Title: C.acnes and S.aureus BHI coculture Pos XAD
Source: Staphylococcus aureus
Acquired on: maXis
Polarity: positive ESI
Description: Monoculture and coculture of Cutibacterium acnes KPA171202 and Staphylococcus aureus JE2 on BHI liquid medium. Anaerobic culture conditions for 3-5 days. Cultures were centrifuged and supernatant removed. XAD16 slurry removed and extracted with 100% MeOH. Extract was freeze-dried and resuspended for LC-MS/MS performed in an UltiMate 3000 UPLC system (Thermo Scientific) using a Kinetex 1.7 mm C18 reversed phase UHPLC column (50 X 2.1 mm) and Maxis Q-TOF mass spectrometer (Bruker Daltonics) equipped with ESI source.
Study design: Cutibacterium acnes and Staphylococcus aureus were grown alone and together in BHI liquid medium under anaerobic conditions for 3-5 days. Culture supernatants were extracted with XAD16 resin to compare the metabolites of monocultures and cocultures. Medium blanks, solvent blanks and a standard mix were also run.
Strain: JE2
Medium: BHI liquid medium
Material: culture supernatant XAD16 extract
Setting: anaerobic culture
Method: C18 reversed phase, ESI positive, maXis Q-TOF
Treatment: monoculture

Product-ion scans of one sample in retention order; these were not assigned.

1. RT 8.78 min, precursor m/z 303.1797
# M/Z intensity
121.0112 0.127
153.0040 0.119
154.0033 0.043
155.0202 0.182
156.0189 0.102
171.0128 1.000
172.0133 0.238
173.0097 0.063
183.0768 0.043
203.0944 0.047
219.0889 0.060
221.1016 0.142
237.0974 0.271
303.1774 0.050

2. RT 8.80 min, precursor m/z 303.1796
# M/Z intensity
121.0132 0.128
153.0001 0.071
155.0180 0.316
171.0135 1.000
172.0143 0.088
219.0934 0.047
221.1009 0.069
237.0947 0.109
303.1829 0.041

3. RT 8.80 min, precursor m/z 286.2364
# M/Z intensity
110.0730 0.133
116.0690 0.105
121.0138 0.098
122.0222 0.045
130.0668 0.049
132.1018 0.058
139.0220 0.117
153.0088 0.083
155.0189 0.356
171.0134 1.000
172.0144 0.116
173.0065 0.073
173.1305 0.151
184.0928 0.052
194.0329 0.043
221.0929 0.049
223.1577 0.066
251.1478 0.058

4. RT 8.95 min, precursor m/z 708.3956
# M/Z intensity
130.0459 0.067
147.0799 0.148
211.1374 0.053
241.1551 0.072
244.1284 1.000
245.1337 0.089
257.1060 0.052
267.1333 0.052
277.1508 0.052
283.1377 0.054
298.1594 0.071
301.3258 0.052
310.1504 0.062
349.2308 0.069
366.2002 0.131
367.1968 0.065
437.1954 0.073
506.1534 0.054

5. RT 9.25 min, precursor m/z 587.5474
# M/Z intensity
120.0787 0.044
143.0449 0.043
181.0970 0.041
195.1136 0.102
211.0861 0.058
215.0471 0.045
239.0964 0.048
263.1461 0.043
291.1516 0.048
294.0973 0.042
314.8406 0.046
319.2104 0.068
322.2545 0.046
387.0458 0.046
427.1630 0.048
472.2136 0.054
532.2866 0.046
587.5523 1.000

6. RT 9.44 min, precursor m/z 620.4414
# M/Z intensity
173.0984 0.034
197.1140 0.034
230.1222 0.039
321.2380 0.041
338.1767 0.035
348.3474 0.039
349.1886 0.042
376.1827 0.035
413.9710 0.055
455.9841 0.056
475.9888 0.089
477.9847 0.105
478.9907 0.042
521.0206 0.035
540.0085 0.273
541.0075 0.037
558.0234 0.105
620.4394 1.000

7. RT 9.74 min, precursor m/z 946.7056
# M/Z intensity
115.0767 0.208
117.0917 0.162
157.1215 1.000
158.1237 0.160
159.1360 0.112
170.0617 0.053
175.1316 0.081
215.1613 0.167
233.1750 0.060
244.1340 0.066
288.1221 0.067
309.2230 0.068
357.1767 0.058
528.1543 0.056
561.1689 0.056
587.5562 0.135
942.4216 0.064
946.6934 0.116

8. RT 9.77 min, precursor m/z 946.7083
# M/Z intensity
115.0796 0.079
117.0903 0.088
157.1224 1.000
158.1254 0.055
159.1440 0.054
175.1320 0.124
215.1614 0.110
216.1656 0.060
228.0810 0.081
273.2032 0.097
281.1447 0.060
379.1109 0.058
485.1318 0.054
495.1905 0.071
510.8997 0.051
511.2050 0.052
677.2610 0.069
944.4240 0.056

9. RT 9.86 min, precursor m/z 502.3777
# M/Z intensity
130.0660 0.089
155.0809 0.044
156.0856 0.077
183.0889 0.218
184.0733 0.380
185.0798 0.049
188.0700 0.168
209.0566 0.064
219.0620 0.044
229.0943 0.544
230.1006 0.131
237.0470 0.092
283.1488 0.064
291.1154 0.062
305.1368 0.050
309.1069 0.062
329.1739 0.049
502.3773 1.000

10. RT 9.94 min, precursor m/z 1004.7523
# M/Z intensity
99.0791 0.080
117.0890 0.131
155.0866 0.043
157.1220 1.000
158.1249 0.158
159.1302 0.058
175.1349 0.082
215.1639 0.268
216.1687 0.052
229.0553 0.043
233.1747 0.093
309.2141 0.045
349.2573 0.050
372.0996 0.072
407.2908 0.049
599.3347 0.043
958.0728 0.049
1004.7473 0.257

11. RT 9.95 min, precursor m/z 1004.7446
# M/Z intensity
99.0844 0.091
115.0747 0.114
157.1208 1.000
158.1250 0.181
159.1398 0.052
175.1296 0.183
215.1645 0.283
216.1689 0.068
233.1760 0.112
273.2142 0.046
357.0422 0.044
417.0362 0.043
1002.5093 0.049
1004.7404 0.072

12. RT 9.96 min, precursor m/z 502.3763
# M/Z intensity
130.0678 0.042
157.1196 0.050
183.0934 0.103
184.0749 0.258
185.0824 0.042
188.0654 0.127
229.0950 0.588
230.1015 0.159
237.0499 0.139
245.1916 0.041
255.1532 0.067
257.0964 0.063
283.1494 0.072
385.2344 0.047
463.2776 0.041
485.3060 0.044
500.2425 0.081
502.3771 1.000

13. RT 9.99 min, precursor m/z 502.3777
# M/Z intensity
159.0896 0.063
183.0891 0.115
184.0721 0.438
185.0719 0.154
188.0719 0.097
199.1090 0.098
209.0558 0.061
229.0510 0.071
229.0959 1.000
230.0970 0.078
237.0474 0.060
245.0924 0.061
257.0825 0.070
312.0952 0.056
328.1606 0.070
461.2729 0.108
499.2738 0.069
502.3777 0.486

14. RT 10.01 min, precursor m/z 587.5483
# M/Z intensity
131.0061 0.051
170.0611 0.060
172.1062 0.065
211.0083 0.048
211.1075 0.052
309.0952 0.049
351.2316 0.056
371.2224 0.066
453.2527 0.048
587.5518 1.000

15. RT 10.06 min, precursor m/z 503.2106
# M/Z intensity
130.0629 0.126
144.0795 0.058
156.0807 0.043
183.0917 0.264
184.0754 0.717
185.0774 0.065
188.0720 0.104
194.0573 0.045
199.0979 0.061
209.0560 0.096
227.0166 0.044
227.1180 0.043
229.0962 1.000
230.0987 0.087
255.1524 0.071
257.0891 0.053
485.3254 0.060
501.3761 0.148

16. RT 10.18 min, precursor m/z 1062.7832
# M/Z intensity
99.0824 0.277
115.0758 0.172
157.1228 1.000
158.1250 0.184
175.1309 0.110
196.8628 0.049
215.1640 0.302
216.1744 0.050
233.1723 0.153
273.2027 0.134
301.1162 0.053
309.2335 0.055
349.2600 0.049
401.2060 0.049
437.1904 0.049
547.1719 0.053
588.5580 0.054
1062.7896 0.194

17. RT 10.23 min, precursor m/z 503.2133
# M/Z intensity
130.0663 0.073
146.0564 0.042
148.0652 0.066
156.0842 0.044
183.0911 0.150
184.0748 0.509
185.0863 0.049
189.0743 0.047
199.0860 0.051
229.0609 0.051
229.0965 1.000
230.0981 0.164
231.1209 0.057
257.0863 0.072
272.0804 0.053
282.1833 0.046
283.1454 0.057
311.1397 0.056

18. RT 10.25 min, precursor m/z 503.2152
# M/Z intensity
129.0739 0.055
130.0664 0.084
142.0669 0.079
183.0918 0.193
184.0722 0.693
188.0411 0.056
188.0714 0.075
189.0721 0.066
199.1068 0.078
229.0973 1.000
230.1001 0.183
231.1143 0.056
255.1461 0.056
257.0877 0.096
283.1350 0.054
328.1673 0.081
344.1290 0.055
403.1400 0.061

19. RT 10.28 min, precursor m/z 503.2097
# M/Z intensity
120.0793 0.056
130.0641 0.133
146.0229 0.046
146.0556 0.092
159.0890 0.049
183.0902 0.281
184.0750 0.689
185.0769 0.062
188.0664 0.088
199.1083 0.069
207.0529 0.055
209.0600 0.084
229.0961 1.000
230.0992 0.254
231.1113 0.046
257.0899 0.053
293.1361 0.051
328.1638 0.097

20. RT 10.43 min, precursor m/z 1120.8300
# M/Z intensity
99.0796 0.057
115.0746 0.088
157.1217 1.000
158.1220 0.073
159.1392 0.048
175.1296 0.075
215.1630 0.370
233.1703 0.063
273.2056 0.103
349.2534 0.046
389.2797 0.051
405.1110 0.049
423.1523 0.044
543.1130 0.049
559.5070 0.046
587.5511 0.114
588.5477 0.074
595.1425 0.044

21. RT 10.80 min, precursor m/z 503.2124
# M/Z intensity
130.0645 0.127
159.0880 0.075
170.0601 0.054
176.0683 0.076
183.0956 0.251
184.0748 0.417
185.0761 0.078
188.0693 0.052
211.0900 0.069
213.0954 0.055
229.0973 1.000
230.0984 0.165
252.0861 0.049
255.1399 0.074
282.1459 0.064
414.3148 0.055
456.3372 0.061
501.3849 0.084

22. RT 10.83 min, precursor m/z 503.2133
# M/Z intensity
130.0638 0.100
146.0545 0.080
157.0835 0.076
173.1291 0.067
183.0928 0.233
184.0754 0.466
185.0812 0.119
188.0706 0.166
198.1002 0.046
229.0970 1.000
232.0560 0.053
257.0906 0.089
265.1418 0.063
282.1503 0.046
290.0199 0.055
304.0546 0.047
314.1423 0.049
386.1248 0.072

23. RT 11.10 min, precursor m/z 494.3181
# M/Z intensity
147.1160 0.078
148.1267 0.044
253.0425 0.794
254.0435 0.072
271.0501 0.087
309.1038 1.000
310.1115 0.127
327.1083 0.052
365.1663 0.812
366.1678 0.170
421.2336 0.099
437.1971 0.054

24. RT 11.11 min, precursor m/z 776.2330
# M/Z intensity
223.0637 0.396
225.0423 0.182
281.0473 0.146
285.0108 0.183
297.0778 0.233
299.0612 0.813
300.0583 0.437
303.0200 0.195
355.0680 1.000
356.0691 0.437
357.0665 0.207
359.0279 0.472
360.0303 0.171
361.0258 0.181
371.0991 0.280
372.0983 0.236
373.0769 0.167
429.0921 0.269

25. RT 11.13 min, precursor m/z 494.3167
# M/Z intensity
147.1176 0.086
253.0401 0.853
254.0426 0.124
271.0566 0.063
309.1029 1.000
310.1063 0.172
327.1161 0.145
365.1663 0.746
366.1680 0.096
367.1706 0.045
421.2284 0.099
422.2277 0.048

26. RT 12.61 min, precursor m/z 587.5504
# M/Z intensity
132.0094 0.055
153.0369 0.055
169.1295 0.088
175.0325 0.193
187.9883 0.067
216.0255 0.074
225.9705 0.052
228.1002 0.055
307.0728 0.057
317.0085 0.058
345.0861 0.052
378.1280 0.055
519.2605 0.052
587.5468 1.000

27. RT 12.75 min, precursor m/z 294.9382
# M/Z intensity
124.0756 0.059
131.0094 0.110
137.0721 0.165
140.9552 0.078
158.9634 0.123
164.9964 0.124
166.1007 0.057
193.1316 0.054
221.0783 0.064
221.1633 0.087
247.1074 0.059
247.1413 0.085
249.1591 1.000
250.1554 0.120
252.1263 0.053
252.1639 0.064
254.2832 0.083
293.1009 0.083

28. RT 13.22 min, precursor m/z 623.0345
# M/Z intensity
120.0787 0.058
269.9327 0.091
289.9438 0.073
331.9492 0.062
351.9610 0.118
353.9507 0.057
393.9724 0.116
413.9756 0.110
415.9705 0.155
416.9579 0.062
455.9872 0.166
457.9815 0.067
475.9882 0.103
477.9891 0.400
540.0071 0.810
541.0125 0.110
558.0125 0.232
623.0307 1.000

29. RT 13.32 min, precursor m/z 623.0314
# M/Z intensity
289.9452 0.076
329.9544 0.102
331.9533 0.089
351.9609 0.087
353.9564 0.069
373.9586 0.069
393.9702 0.264
395.9616 0.094
413.9736 0.131
415.9794 0.143
455.9834 0.166
457.9824 0.103
475.9910 0.259
477.9899 0.417
540.0050 1.000
541.0033 0.097
558.0166 0.418
623.0324 0.860

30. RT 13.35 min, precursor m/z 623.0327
# M/Z intensity
287.9424 0.058
289.9397 0.102
331.9523 0.092
351.9604 0.075
353.9542 0.076
393.9695 0.251
395.9630 0.072
413.9732 0.131
415.9705 0.146
455.9866 0.219
457.9887 0.089
475.9918 0.314
477.9860 0.471
478.9907 0.064
540.0040 1.000
541.0099 0.126
558.0158 0.387
623.0307 0.955

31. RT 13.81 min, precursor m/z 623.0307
# M/Z intensity
269.9374 0.057
289.9411 0.075
331.9528 0.103
351.9581 0.081
353.9543 0.090
373.9662 0.081
393.9702 0.194
413.9787 0.145
415.9743 0.145
455.9845 0.170
457.9841 0.068
475.9944 0.256
477.9882 0.375
478.9912 0.058
540.0068 1.000
541.0089 0.085
558.0166 0.322
623.0312 0.945

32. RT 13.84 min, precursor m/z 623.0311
# M/Z intensity
287.9452 0.059
289.9463 0.061
290.9284 0.065
331.9537 0.149
351.9589 0.097
353.9537 0.053
393.9690 0.228
413.9760 0.210
415.9708 0.138
455.9867 0.210
457.9827 0.061
475.9941 0.240
477.9870 0.338
478.9850 0.056
540.0070 1.000
541.0115 0.095
558.0190 0.348
623.0338 0.995
